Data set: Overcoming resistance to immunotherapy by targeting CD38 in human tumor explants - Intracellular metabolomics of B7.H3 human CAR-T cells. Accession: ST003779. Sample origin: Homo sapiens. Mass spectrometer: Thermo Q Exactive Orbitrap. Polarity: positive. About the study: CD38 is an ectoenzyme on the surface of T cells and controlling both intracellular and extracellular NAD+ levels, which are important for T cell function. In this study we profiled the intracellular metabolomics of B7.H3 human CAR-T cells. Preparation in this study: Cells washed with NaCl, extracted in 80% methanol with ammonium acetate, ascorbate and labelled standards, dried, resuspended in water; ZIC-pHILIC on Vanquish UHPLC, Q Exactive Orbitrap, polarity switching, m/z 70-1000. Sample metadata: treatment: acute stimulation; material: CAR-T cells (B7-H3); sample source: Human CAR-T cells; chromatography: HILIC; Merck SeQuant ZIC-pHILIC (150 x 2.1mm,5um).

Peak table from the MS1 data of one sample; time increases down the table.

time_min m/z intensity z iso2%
9.97 128.954 3.4e5 - -
9.97 815.513 3.0e5 - -
9.99 307.064 3.3e5 - -
10.01 164.056 6.3e5 - -
10.01 482.199 3.6e5 - -
10.01 297.070 2.9e5 - -
10.03 124.087 2.5e6 - -
10.03 212.065 2.0e6 1 -
10.03 256.093 1.7e6 - -
10.03 560.080 1.4e6 1 -
10.03 190.083 1.2e6 - -
10.03 220.082 5.2e5 - -
10.03 504.181 4.2e5 - -
10.03 178.009 4.0e5 - -
10.03 274.116 3.7e5 - -
10.03 306.130 3.6e5 - -
10.03 336.140 3.5e5 - -
10.05 275.088 1.7e6 1 -
10.05 88.039 1.3e6 - -
10.05 357.141 1.3e6 1 -
10.05 339.130 9.0e5 1 -
10.05 228.038 8.7e5 - -
10.05 130.098 8.6e5 - -
10.05 183.125 7.5e5 - -
10.05 92.047 6.8e5 - -
10.05 116.034 5.6e5 - -
10.05 229.130 5.1e5 - -
10.05 358.124 4.6e5 - -
10.05 182.093 3.4e5 - -
10.05 271.104 3.3e5 - -
10.05 121.045 3.2e5 - -
10.05 248.151 2.9e5 - -
10.07 173.021 1.6e6 - -
10.07 214.083 3.8e5 - -
10.07 74.024 3.1e5 - -
10.09 167.082 1.4e6 1 -
10.09 450.020 9.0e5 - -
10.09 140.011 4.0e5 - -
10.09 355.146 3.1e5 - -
10.11 98.984 1.1e6 - -
